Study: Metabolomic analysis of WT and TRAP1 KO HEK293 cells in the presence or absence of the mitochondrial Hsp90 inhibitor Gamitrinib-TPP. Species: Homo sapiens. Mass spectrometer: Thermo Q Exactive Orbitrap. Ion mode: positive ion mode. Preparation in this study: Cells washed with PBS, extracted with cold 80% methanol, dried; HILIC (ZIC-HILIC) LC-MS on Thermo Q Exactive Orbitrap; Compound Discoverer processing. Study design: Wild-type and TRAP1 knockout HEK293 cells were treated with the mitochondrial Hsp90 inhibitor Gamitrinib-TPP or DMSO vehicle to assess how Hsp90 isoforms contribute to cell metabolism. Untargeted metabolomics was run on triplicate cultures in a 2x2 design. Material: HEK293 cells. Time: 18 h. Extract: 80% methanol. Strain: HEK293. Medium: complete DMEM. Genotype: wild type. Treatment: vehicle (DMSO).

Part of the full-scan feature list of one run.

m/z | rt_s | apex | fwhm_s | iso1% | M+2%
542.231 | 611 | 1.2e5 | 7 | - | -
496.215 | 611 | 1.1e5 | 10 | - | -
323.083 | 611 | 3.0e4 | 12 | - | -
112.062 | 612 | 1.1e5 | 25 | - | -
317.080 | 612 | 1.1e5 | 12 | - | -
365.146 | 612 | 1.0e5 | 8 | - | -
72.055 | 613 | 2.1e5 | 14 | - | -
426.168 | 613 | 1.7e5 | 7 | - | -
120.060 | 613 | 1.4e5 | 13 | - | -
128.143 | 613 | 9.0e4 | 7 | - | -
522.171 | 613 | 8.5e4 | 11 | - | -
190.130 | 614 | 2.2e5 | 14 | - | -
126.055 | 614 | 1.1e5 | 26 | - | -
407.075 | 614 | 7.6e4 | 13 | - | -
115.050 | 614 | 7.6e4 | 11 | - | -
414.144 | 614 | 7.4e4 | 8 | - | -
448.150 | 614 | 6.6e4 | 5 | - | -
198.209 | 615 | 1.6e5 | 25 | - | -
75.063 | 615 | 3.5e4 | 11 | - | -
331.110 | 615 | 3.2e4 | 11 | - | -
380.151 | 616 | 1.9e5 | 10 | 18 | -
132.036 | 616 | 1.6e5 | 17 | - | -
392.105 | 616 | 8.9e4 | 8 | - | -
413.083 | 616 | 4.2e4 | 19 | - | -
308.114 | 616 | 3.9e4 | 19 | - | -
430.121 | 616 | 2.4e4 | 8 | - | -
72.055 | 618 | 2.3e5 | 7 | - | -
287.146 | 618 | 1.7e5 | 10 | - | -
168.077 | 618 | 1.3e5 | 22 | - | -
402.133 | 618 | 1.2e5 | 7 | - | -
299.052 | 618 | 8.7e4 | 5 | - | -
436.139 | 618 | 8.7e4 | 12 | - | -
488.178 | 618 | 8.4e4 | 7 | - | -
309.128 | 618 | 8.0e4 | 7 | - | -
145.097 | 618 | 7.8e4 | 8 | - | -
137.071 | 618 | 6.6e4 | 22 | - | -
161.092 | 619 | 2.4e5 | 14 | - | -
132.057 | 619 | 2.2e5 | 18 | - | -
244.079 | 619 | 1.8e5 | 10 | - | -
132.091 | 619 | 1.8e5 | 23 | - | -
390.105 | 619 | 1.7e5 | 8 | - | -
250.051 | 619 | 1.4e5 | 17 | - | -
180.003 | 619 | 1.4e5 | 17 | - | -
214.067 | 619 | 1.4e5 | 10 | - | -
132.049 | 619 | 1.3e5 | 18 | - | -
173.030 | 619 | 1.2e5 | 12 | - | -
142.948 | 619 | 9.9e4 | 6 | - | -
424.115 | 619 | 9.4e4 | 10 | - | -
155.118 | 619 | 5.9e4 | 20 | - | -
98.060 | 619 | 5.8e4 | 17 | - | -
330.096 | 620 | 2.2e5 | 10 | - | -
262.128 | 620 | 1.6e5 | 8 | - | -
383.115 | 620 | 1.3e5 | 6 | - | -
366.116 | 620 | 1.2e5 | 11 | - | -
446.109 | 620 | 1.1e5 | 10 | - | -
396.129 | 620 | 9.5e4 | 6 | - | -
352.078 | 620 | 9.2e4 | 8 | - | -
226.080 | 620 | 9.1e4 | 8 | - | -
261.093 | 620 | 7.3e4 | 11 | - | -
132.118 | 620 | 7.2e4 | 8 | - | -
221.988 | 620 | 7.2e4 | 8 | - | -
175.119 | 620 | 6.7e4 | 5 | - | -
493.119 | 620 | 6.2e4 | 6 | - | -
205.056 | 620 | 5.7e4 | 5 | - | -
457.133 | 620 | 5.3e4 | 11 | - | -
198.711 | 620 | 5.2e4 | 14 | - | -
112.050 | 620 | 3.1e4 | 13 | - | -
385.003 | 621 | 1.7e5 | 8 | - | -
130.063 | 621 | 1.2e5 | 14 | - | -
219.026 | 621 | 1.2e5 | 8 | - | -
284.135 | 621 | 7.5e4 | 11 | - | -
318.097 | 621 | 6.5e4 | 10 | - | -
120.071 | 621 | 5.8e4 | 11 | - | -
115.087 | 621 | 5.6e4 | 29 | - | -
202.056 | 621 | 5.5e4 | 10 | - | -
340.154 | 621 | 2.7e4 | 6 | - | -
115.050 | 621 | 2.6e4 | 11 | - | -
366.070 | 621 | 2.0e4 | 7 | - | -
131.082 | 622 | 2.4e5 | 17 | - | -
120.061 | 622 | 1.8e5 | 12 | - | -
121.063 | 622 | 1.2e5 | 13 | - | -
179.056 | 622 | 9.5e4 | 10 | - | -
143.081 | 622 | 5.4e4 | 11 | - | -
306.030 | 622 | 5.0e4 | 13 | - | -
198.043 | 622 | 4.7e4 | 6 | - | -
350.088 | 622 | 4.1e4 | 11 | - | -
307.026 | 624 | 1.4e5 | 16 | - | -
295.031 | 624 | 1.1e5 | 6 | - | -
495.075 | 624 | 7.9e4 | 10 | - | -
251.054 | 624 | 6.5e4 | 7 | - | -
217.129 | 624 | 5.2e4 | 10 | - | -
124.039 | 624 | 5.0e4 | 11 | - | -
193.095 | 624 | 4.2e4 | 8 | - | -
261.121 | 624 | 4.2e4 | 9 | - | -
272.017 | 624 | 4.0e4 | 11 | - | -
124.024 | 624 | 3.9e4 | 10 | - | -
173.021 | 624 | 3.8e4 | 7 | - | -
494.078 | 624 | 3.7e4 | 7 | - | -
199.180 | 624 | 3.6e4 | 11 | - | -
153.991 | 625 | 2.1e5 | 10 | - | -
